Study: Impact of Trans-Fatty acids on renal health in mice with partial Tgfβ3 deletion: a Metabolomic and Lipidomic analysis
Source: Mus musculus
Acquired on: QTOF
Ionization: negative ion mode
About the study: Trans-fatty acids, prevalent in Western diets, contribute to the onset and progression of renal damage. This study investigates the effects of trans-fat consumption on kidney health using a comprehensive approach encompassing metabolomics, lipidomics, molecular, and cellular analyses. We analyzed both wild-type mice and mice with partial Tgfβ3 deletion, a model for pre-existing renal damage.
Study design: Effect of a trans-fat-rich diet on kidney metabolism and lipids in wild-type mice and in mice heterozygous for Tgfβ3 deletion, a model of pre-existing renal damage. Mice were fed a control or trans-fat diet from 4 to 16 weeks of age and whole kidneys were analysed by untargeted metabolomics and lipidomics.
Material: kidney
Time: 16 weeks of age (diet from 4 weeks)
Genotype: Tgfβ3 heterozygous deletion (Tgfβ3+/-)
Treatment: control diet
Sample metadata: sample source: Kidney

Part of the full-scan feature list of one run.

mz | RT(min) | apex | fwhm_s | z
255.009 | 18.55 | 1.2e3 | 152 | -
1043.120 | 18.55 | 1.1e3 | 112 | -
1096.196 | 18.55 | 1.0e3 | 130 | -
1110.175 | 18.56 | 1.2e3 | 145 | -
295.990 | 18.56 | 1.0e3 | 18 | -
370.003 | 18.58 | 1.6e3 | 284 | -
243.890 | 18.58 | 9.6e2 | 4 | -
860.636 | 18.61 | 2.1e3 | 17 | -
987.631 | 18.61 | 1.4e3 | 59 | -
1129.622 | 18.61 | 1.1e3 | 75 | -
1112.172 | 18.63 | 1.1e3 | 166 | 1
1056.615 | 18.63 | 1.1e3 | 49 | -
1003.602 | 18.65 | 1.9e3 | 57 | -
848.652 | 18.65 | 1.6e3 | 69 | -
861.667 | 18.65 | 1.2e3 | 12 | -
1092.568 | 18.65 | 9.5e2 | 29 | 1
994.652 | 18.66 | 3.1e3 | 56 | 1
797.653 | 18.66 | 2.1e3 | 52 | -
1062.639 | 18.66 | 1.4e3 | 47 | -
684.592 | 18.68 | 2.4e3 | 13 | 1
777.558 | 18.68 | 1.4e3 | 14 | -
110.977 | 18.68 | 1.3e3 | 6 | -
774.555 | 18.70 | 3.3e3 | 12 | -
924.673 | 18.70 | 2.4e3 | 12 | -
646.615 | 18.70 | 2.0e3 | 14 | 1
902.650 | 18.70 | 1.3e3 | 21 | -
810.682 | 18.70 | 1.3e3 | 12 | 1
105.014 | 18.70 | 1.2e3 | 190 | -
771.480 | 18.70 | 1.2e3 | 11 | -
762.588 | 18.70 | 1.1e3 | 12 | -
773.478 | 18.70 | 9.4e2 | 7 | -
760.607 | 18.71 | 3.0e3 | 11 | 1
1055.618 | 18.71 | 1.3e3 | 57 | -
874.672 | 18.71 | 1.0e3 | 34 | -
798.656 | 18.73 | 1.3e3 | 52 | -
757.517 | 18.73 | 1.2e3 | 15 | -
1070.584 | 18.73 | 9.5e2 | 51 | 1
1061.636 | 18.75 | 2.2e3 | 57 | -
802.444 | 18.75 | 2.1e3 | 13 | -
988.624 | 18.75 | 1.7e3 | 59 | -
792.416 | 18.75 | 1.5e3 | 17 | 1
1052.689 | 18.75 | 1.4e3 | 21 | 1
812.472 | 18.75 | 1.2e3 | 18 | -
1004.608 | 18.76 | 1.1e3 | 36 | -
822.602 | 18.81 | 1.2e3 | 16 | -
989.624 | 18.81 | 1.1e3 | 54 | -
1002.597 | 18.83 | 2.0e3 | 59 | -
958.623 | 18.83 | 1.5e3 | 22 | 1
668.619 | 18.88 | 2.2e3 | 12 | 1
218.868 | 18.88 | 9.6e2 | 14 | -
164.895 | 18.90 | 1.0e3 | 58 | -
904.111 | 18.90 | 9.4e2 | 25 | -
847.679 | 18.91 | 4.0e3 | 52 | -
458.002 | 18.91 | 3.9e3 | 225 | -
533.021 | 18.91 | 1.3e3 | 213 | -
755.077 | 18.91 | 1.0e3 | 192 | 1
160.842 | 18.91 | 1.0e3 | 18 | -
913.662 | 18.93 | 3.0e3 | 50 | 1
860.635 | 18.93 | 1.8e3 | 24 | -
945.686 | 18.96 | 9.8e2 | 36 | -
982.651 | 18.98 | 9.7e2 | 24 | -
110.979 | 19.00 | 1.5e3 | 51 | -
646.614 | 19.01 | 3.9e3 | 14 | -
771.481 | 19.01 | 2.3e3 | 13 | 1
762.588 | 19.03 | 1.7e3 | 11 | 1
859.524 | 19.03 | 1.4e3 | 12 | -
647.617 | 19.06 | 2.2e3 | 13 | -
327.184 | 19.08 | 1.2e3 | 205 | -
860.533 | 19.08 | 9.8e2 | 17 | -
981.649 | 19.10 | 1.3e3 | 41 | -
780.543 | 19.15 | 1.5e3 | 15 | -
697.611 | 19.15 | 1.4e3 | 11 | -
670.591 | 19.16 | 1.4e3 | 11 | -
180.974 | 19.18 | 3.3e3 | 8 | -
1103.142 | 19.18 | 1.0e3 | 113 | -
769.506 | 19.20 | 1.8e3 | 15 | 1
765.624 | 19.20 | 1.3e3 | 22 | -
173.870 | 19.20 | 1.0e3 | 5 | -
920.649 | 19.21 | 1.6e3 | 19 | 1
766.541 | 19.25 | 1.3e3 | 83 | -
1111.176 | 19.28 | 1.2e3 | 171 | -
1102.143 | 19.31 | 1.4e3 | 168 | -
1100.147 | 19.31 | 1.3e3 | 141 | -
521.992 | 19.31 | 1.3e3 | 185 | -
301.932 | 19.31 | 1.0e3 | 80 | -
328.956 | 19.33 | 2.2e3 | 197 | -
180.900 | 19.33 | 1.3e3 | 83 | -
532.019 | 19.35 | 2.6e3 | 214 | -
1117.139 | 19.35 | 1.2e3 | 171 | -
670.029 | 19.35 | 1.1e3 | 172 | -
375.951 | 19.36 | 2.3e3 | 150 | -
1101.146 | 19.36 | 1.2e3 | 168 | -
338.985 | 19.38 | 3.8e3 | 273 | -
329.029 | 19.38 | 1.0e3 | 98 | -
447.975 | 19.40 | 1.8e3 | 218 | -
1115.143 | 19.40 | 1.7e3 | 143 | -
582.880 | 19.40 | 9.5e2 | 34 | -
254.936 | 19.41 | 2.2e3 | 257 | -
355.029 | 19.41 | 2.2e3 | 199 | -
596.007 | 19.41 | 1.2e3 | 188 | -
459.002 | 19.43 | 1.6e3 | 197 | -
848.685 | 19.43 | 1.2e3 | 18 | -
522.973 | 19.43 | 1.1e3 | 7 | -
131.951 | 19.43 | 1.0e3 | 40 | -
1114.145 | 19.45 | 1.6e3 | 176 | -
310.964 | 19.45 | 1.2e3 | 127 | -
871.691 | 19.46 | 1.9e3 | 35 | 1
176.951 | 19.46 | 1.3e3 | 122 | -
180.917 | 19.46 | 1.1e3 | 12 | -
860.634 | 19.48 | 1.1e3 | 8 | -
607.039 | 19.51 | 1.2e3 | 202 | -
449.971 | 19.51 | 1.0e3 | 53 | -
1126.168 | 19.55 | 2.0e3 | 163 | 1
339.988 | 19.55 | 1.4e3 | 239 | -
166.866 | 19.55 | 9.5e2 | 66 | -
682.634 | 19.55 | 9.4e2 | 11 | -
1124.169 | 19.56 | 2.3e3 | 163 | -
110.983 | 19.56 | 1.1e3 | 7 | -
990.640 | 19.60 | 1.6e3 | 54 | -
1116.140 | 19.63 | 1.7e3 | 174 | -
268.983 | 19.63 | 1.1e3 | 59 | -
876.683 | 19.63 | 1.0e3 | 45 | -
1128.166 | 19.63 | 1.0e3 | 163 | -
804.460 | 19.65 | 1.1e3 | 8 | -
1063.651 | 19.66 | 2.3e3 | 46 | -
1005.618 | 19.68 | 2.2e3 | 45 | 1
299.935 | 19.68 | 2.0e3 | 242 | -
1004.614 | 19.68 | 2.0e3 | 53 | -
849.662 | 19.68 | 1.9e3 | 42 | 1
799.670 | 19.70 | 2.0e3 | 42 | -
996.668 | 19.71 | 3.3e3 | 53 | -
706.635 | 19.71 | 1.8e3 | 11 | 1
1118.137 | 19.71 | 1.2e3 | 129 | -
110.983 | 19.71 | 9.8e2 | 6 | -
989.647 | 19.73 | 1.4e3 | 54 | -
863.700 | 19.73 | 1.0e3 | 38 | -
1072.602 | 19.73 | 9.6e2 | 47 | -
1064.655 | 19.75 | 1.3e3 | 45 | -
911.657 | 19.75 | 1.2e3 | 53 | -
362.942 | 19.75 | 1.0e3 | 55 | -
1125.170 | 19.76 | 2.3e3 | 162 | -
1131.639 | 19.76 | 1.0e3 | 56 | -
991.639 | 19.76 | 9.7e2 | 52 | -
800.672 | 19.78 | 1.1e3 | 37 | -
1027.601 | 19.80 | 1.2e3 | 61 | 1
1057.634 | 19.80 | 1.0e3 | 55 | -
762.623 | 19.81 | 3.5e3 | 10 | 1
780.578 | 19.81 | 2.0e3 | 11 | 1
794.624 | 19.81 | 1.2e3 | 9 | -
997.670 | 19.81 | 1.2e3 | 43 | -
648.630 | 19.83 | 3.4e3 | 12 | 1
773.497 | 19.83 | 1.7e3 | 13 | 1
861.539 | 19.83 | 1.5e3 | 9 | 1
791.557 | 19.83 | 1.5e3 | 12 | 1
726.660 | 19.83 | 1.0e3 | 17 | -
764.601 | 19.85 | 1.4e3 | 14 | 1
851.660 | 19.86 | 9.7e2 | 47 | -
295.990 | 19.93 | 1.1e3 | 43 | -
654.982 | 19.96 | 1.2e3 | 27 | -
460.001 | 19.98 | 1.0e3 | 123 | -
538.965 | 19.98 | 9.7e2 | 32 | -
1185.194 | 20.01 | 1.0e3 | 140 | 1
219.968 | 20.03 | 1.4e3 | 135 | -
1175.164 | 20.10 | 1.2e3 | 166 | -
136.863 | 20.16 | 9.6e2 | 16 | -
235.943 | 20.18 | 3.6e3 | 270 | -
697.654 | 20.20 | 1.5e3 | 12 | -
522.969 | 20.21 | 1.1e3 | 51 | -
918.669 | 20.23 | 3.2e3 | 19 | -
68.996 | 20.25 | 1.4e3 | 125 | -
144.943 | 20.25 | 1.0e3 | 19 | -
1080.722 | 20.26 | 9.8e2 | 12 | -
919.672 | 20.28 | 2.2e3 | 18 | 1
160.842 | 20.33 | 1.3e3 | 180 | -
270.976 | 20.33 | 1.0e3 | 46 | -
224.999 | 20.33 | 1.0e3 | 14 | -
740.677 | 20.36 | 1.2e3 | 26 | -
588.964 | 20.36 | 9.7e2 | 12 | -
145.896 | 20.40 | 1.1e3 | 230 | -
301.932 | 20.41 | 1.0e3 | 65 | -
728.959 | 20.41 | 9.9e2 | 60 | -
708.651 | 20.45 | 2.1e3 | 12 | 1
1174.165 | 20.46 | 1.2e3 | 172 | -
522.972 | 20.46 | 9.5e2 | 6 | -
1176.161 | 20.50 | 1.5e3 | 150 | 1
1190.160 | 20.50 | 1.5e3 | 159 | 1
160.976 | 20.51 | 1.5e3 | 8 | -
374.955 | 20.53 | 1.5e3 | 153 | -
1184.193 | 20.55 | 1.0e3 | 152 | -
846.958 | 20.55 | 9.4e2 | 63 | -
256.935 | 20.56 | 1.1e3 | 161 | -
196.920 | 20.58 | 9.5e2 | 14 | -
128.933 | 20.60 | 1.0e3 | 60 | -
129.867 | 20.61 | 1.1e3 | 110 | -
135.903 | 20.65 | 2.4e3 | 252 | -
204.984 | 20.65 | 1.9e3 | 100 | -
322.888 | 20.65 | 9.5e2 | 7 | -
207.970 | 20.66 | 1.0e3 | 66 | -
268.983 | 20.68 | 1.0e3 | 66 | -
186.981 | 20.70 | 1.1e3 | 18 | -
1198.188 | 20.71 | 1.5e3 | 165 | -
264.965 | 20.73 | 2.7e3 | 396 | -
1201.186 | 20.73 | 1.2e3 | 142 | 1
1189.164 | 20.75 | 1.1e3 | 173 | -
522.966 | 20.81 | 1.2e3 | 41 | -
524.974 | 20.86 | 1.3e3 | 195 | -
202.936 | 20.86 | 1.0e3 | 28 | -
1199.189 | 20.88 | 1.5e3 | 164 | 1
188.946 | 20.88 | 1.1e3 | 31 | -
322.891 | 20.88 | 1.0e3 | 21 | -
372.901 | 20.90 | 9.7e2 | 20 | -
722.667 | 20.91 | 1.7e3 | 15 | -
180.900 | 20.91 | 1.6e3 | 62 | -
449.971 | 20.91 | 9.7e2 | 92 | -
94.981 | 20.91 | 9.7e2 | 9 | -
1188.165 | 21.00 | 1.4e3 | 151 | -
116.986 | 21.00 | 1.2e3 | 10 | -
310.963 | 21.01 | 1.3e3 | 148 | -
180.915 | 21.03 | 1.3e3 | 27 | -
255.008 | 21.03 | 9.8e2 | 52 | -
143.938 | 21.13 | 1.1e3 | 8 | -
204.956 | 21.15 | 1.3e3 | 54 | -
178.992 | 21.15 | 1.0e3 | 14 | -
94.919 | 21.15 | 1.0e3 | 38 | -
139.892 | 21.15 | 9.8e2 | 5 | -
147.964 | 21.16 | 1.6e3 | 239 | -
1263.183 | 21.16 | 9.5e2 | 105 | 1
301.932 | 21.18 | 9.7e2 | 16 | -
322.888 | 21.21 | 1.1e3 | 23 | -
180.910 | 21.23 | 1.2e3 | 9 | -
118.980 | 21.25 | 1.2e3 | 31 | -
152.901 | 21.25 | 1.1e3 | 57 | -
1250.180 | 21.26 | 1.1e3 | 132 | 1
196.921 | 21.28 | 1.2e3 | 127 | -
488.830 | 21.28 | 9.6e2 | 18 | -
86.977 | 21.36 | 1.2e3 | 55 | -
219.967 | 21.40 | 1.5e3 | 106 | -
768.709 | 21.40 | 1.1e3 | 23 | 1
95.952 | 21.40 | 1.1e3 | 21 | -
1273.208 | 21.40 | 1.1e3 | 140 | -
165.939 | 21.41 | 1.0e3 | 25 | -
148.955 | 21.43 | 1.3e3 | 87 | -
160.976 | 21.45 | 2.0e3 | 46 | -
180.899 | 21.45 | 1.7e3 | 5 | -
806.980 | 21.45 | 9.8e2 | 192 | -
440.889 | 21.50 | 1.2e3 | 157 | -
178.992 | 21.50 | 1.1e3 | 18 | -
270.979 | 21.51 | 1.3e3 | 48 | -
582.879 | 21.51 | 1.2e3 | 158 | -
626.969 | 21.51 | 9.6e2 | 72 | -
136.863 | 21.53 | 9.5e2 | 70 | -
129.937 | 21.55 | 1.2e3 | 230 | -
166.924 | 21.55 | 1.1e3 | 133 | -
488.830 | 21.55 | 1.0e3 | 57 | -
176.909 | 21.55 | 1.0e3 | 107 | -
151.896 | 21.55 | 1.0e3 | 61 | -
117.935 | 21.56 | 1.3e3 | 48 | -
86.977 | 21.56 | 1.1e3 | 20 | -
138.907 | 21.58 | 9.7e2 | 44 | -
160.976 | 21.60 | 2.1e3 | 17 | -
160.989 | 21.61 | 2.6e3 | 89 | -
172.869 | 21.61 | 1.0e3 | 101 | -
650.866 | 21.61 | 9.8e2 | 152 | -
289.936 | 21.61 | 9.7e2 | 86 | -
147.941 | 21.61 | 9.5e2 | 28 | -
412.972 | 21.65 | 1.5e3 | 55 | -
96.939 | 21.65 | 9.4e2 | 17 | -
424.983 | 21.66 | 1.1e3 | 34 | -
372.901 | 21.68 | 1.2e3 | 110 | -
187.942 | 21.70 | 1.4e3 | 132 | -
178.951 | 21.70 | 1.2e3 | 68 | -
179.903 | 21.70 | 1.1e3 | 6 | -
165.938 | 21.70 | 1.0e3 | 33 | -
130.888 | 21.70 | 9.9e2 | 24 | -
180.900 | 21.71 | 1.9e3 | 9 | -
178.977 | 21.71 | 1.4e3 | 13 | -
99.945 | 21.71 | 1.2e3 | 14 | -
188.946 | 21.73 | 1.4e3 | 42 | -
118.943 | 21.73 | 9.9e2 | 9 | -
374.986 | 21.73 | 9.5e2 | 69 | -
365.890 | 21.75 | 1.0e3 | 167 | -
158.939 | 21.80 | 1.0e3 | 74 | -
1272.207 | 21.83 | 9.4e2 | 116 | -
263.868 | 21.88 | 1.1e3 | 59 | -
1262.186 | 21.88 | 1.0e3 | 113 | -
742.959 | 21.90 | 9.6e2 | 44 | -
1274.205 | 21.91 | 1.1e3 | 143 | 1
588.896 | 21.91 | 1.1e3 | 176 | -
143.951 | 21.91 | 9.5e2 | 8 | -
191.950 | 21.95 | 2.1e3 | 13 | -
178.978 | 21.96 | 1.2e3 | 5 | -
116.986 | 21.96 | 1.1e3 | 9 | -
137.900 | 21.96 | 1.1e3 | 27 | -
129.867 | 21.96 | 9.5e2 | 5 | -
99.945 | 21.98 | 1.2e3 | 17 | -
118.980 | 22.03 | 1.2e3 | 54 | -
538.967 | 22.03 | 1.1e3 | 137 | -
330.897 | 22.05 | 1.0e3 | 41 | -
152.901 | 22.06 | 1.1e3 | 24 | -
322.890 | 22.08 | 1.2e3 | 37 | -
135.902 | 22.11 | 2.1e3 | 45 | -
143.937 | 22.11 | 1.1e3 | 53 | -
152.897 | 22.11 | 9.7e2 | 11 | -
462.879 | 22.13 | 1.1e3 | 42 | -
128.933 | 22.15 | 1.4e3 | 579 | -
138.907 | 22.20 | 1.0e3 | 36 | -
269.131 | 22.20 | 9.6e2 | 20 | -
295.989 | 22.23 | 1.1e3 | 41 | -
152.903 | 22.23 | 1.0e3 | 8 | -
160.988 | 22.28 | 2.6e3 | 34 | -
180.914 | 22.30 | 1.2e3 | 23 | -
94.981 | 22.35 | 1.6e3 | 88 | -
375.844 | 22.35 | 1.0e3 | 103 | -
362.973 | 22.36 | 1.4e3 | 73 | -
610.973 | 22.36 | 1.1e3 | 58 | -
160.976 | 22.38 | 1.8e3 | 25 | -
796.742 | 22.38 | 1.3e3 | 15 | -
404.982 | 22.38 | 1.0e3 | 9 | -
233.946 | 22.40 | 1.2e3 | 61 | -
178.952 | 22.41 | 1.1e3 | 25 | -
596.977 | 22.43 | 1.1e3 | 81 | -
180.915 | 22.43 | 1.0e3 | 6 | -
104.996 | 22.45 | 2.6e3 | 71 | -
224.996 | 22.45 | 2.0e3 | 106 | -
188.947 | 22.45 | 1.4e3 | 45 | -
931.942 | 22.45 | 9.9e2 | 41 | -
778.954 | 22.46 | 1.0e3 | 87 | -
188.933 | 22.46 | 1.0e3 | 9 | -
424.983 | 22.48 | 1.4e3 | 86 | -
560.977 | 22.48 | 1.2e3 | 163 | -
646.971 | 22.48 | 1.2e3 | 141 | -
324.991 | 22.48 | 1.1e3 | 52 | -
204.958 | 22.48 | 1.0e3 | 19 | -
186.981 | 22.50 | 1.9e3 | 58 | -
746.964 | 22.50 | 1.2e3 | 375 | -
216.967 | 22.50 | 9.9e2 | 28 | -
174.998 | 22.53 | 2.8e3 | 93 | -
160.990 | 22.53 | 2.2e3 | 9 | -
576.973 | 22.53 | 1.3e3 | 186 | -
604.983 | 22.55 | 1.1e3 | 94 | -
772.948 | 22.56 | 1.7e3 | 228 | -
274.992 | 22.56 | 1.4e3 | 67 | -
94.995 | 22.58 | 3.3e3 | 88 | -
293.987 | 22.58 | 2.2e3 | 333 | -
304.983 | 22.58 | 1.5e3 | 125 | -
510.981 | 22.58 | 1.3e3 | 141 | -
374.987 | 22.58 | 1.2e3 | 19 | -
217.952 | 22.58 | 1.1e3 | 79 | -
222.948 | 22.58 | 9.7e2 | 13 | -
312.984 | 22.60 | 1.3e3 | 42 | -
540.973 | 22.60 | 1.1e3 | 79 | -
136.863 | 22.60 | 1.0e3 | 13 | -
193.993 | 22.60 | 9.7e2 | 31 | -
362.972 | 22.61 | 1.7e3 | 57 | -
340.984 | 22.61 | 1.2e3 | 142 | -
260.997 | 22.61 | 1.1e3 | 57 | -
209.927 | 22.61 | 1.1e3 | 189 | -
178.951 | 22.61 | 1.1e3 | 8 | -
143.961 | 22.61 | 1.0e3 | 22 | -
220.978 | 22.63 | 2.8e3 | 451 | -
690.964 | 22.63 | 2.1e3 | 101 | -
128.997 | 22.63 | 1.3e3 | 69 | -
303.913 | 22.63 | 1.2e3 | 81 | -
179.903 | 22.63 | 9.6e2 | 36 | -
398.884 | 22.63 | 9.4e2 | 20 | -
294.987 | 22.65 | 3.9e3 | 128 | -
524.973 | 22.65 | 1.5e3 | 156 | -
628.964 | 22.65 | 1.4e3 | 449 | -
243.989 | 22.65 | 1.3e3 | 58 | -
103.977 | 22.65 | 1.1e3 | 45 | -
494.896 | 22.65 | 9.7e2 | 8 | -
131.996 | 22.66 | 2.4e3 | 89 | -
840.954 | 22.66 | 2.0e3 | 151 | -
270.981 | 22.66 | 1.7e3 | 82 | -
188.947 | 22.66 | 1.4e3 | 40 | -
151.897 | 22.66 | 1.2e3 | 107 | -
322.977 | 22.66 | 1.0e3 | 121 | -
335.862 | 22.66 | 9.6e2 | 74 | -
412.970 | 22.68 | 2.8e3 | 49 | -
790.957 | 22.68 | 2.1e3 | 139 | -
640.967 | 22.68 | 2.0e3 | 89 | -
178.993 | 22.68 | 1.3e3 | 69 | -
495.972 | 22.68 | 1.2e3 | 75 | -
1165.985 | 22.68 | 1.1e3 | 193 | -
740.960 | 22.70 | 2.1e3 | 124 | -
180.900 | 22.70 | 2.0e3 | 21 | -
343.982 | 22.70 | 1.3e3 | 27 | -
626.970 | 22.70 | 1.1e3 | 89 | -
454.975 | 22.70 | 9.5e2 | 38 | -
940.947 | 22.71 | 1.7e3 | 663 | -
528.972 | 22.71 | 1.6e3 | 199 | -
500.976 | 22.71 | 1.4e3 | 206 | -
492.970 | 22.73 | 3.6e3 | 244 | -
1065.992 | 22.73 | 1.3e3 | 162 | -
139.005 | 22.73 | 1.0e3 | 70 | -
460.985 | 22.73 | 1.0e3 | 57 | -
512.964 | 22.75 | 3.9e3 | 43 | -
257.920 | 22.75 | 1.8e3 | 76 | -
354.980 | 22.75 | 1.2e3 | 112 | -
93.999 | 22.75 | 1.1e3 | 22 | -
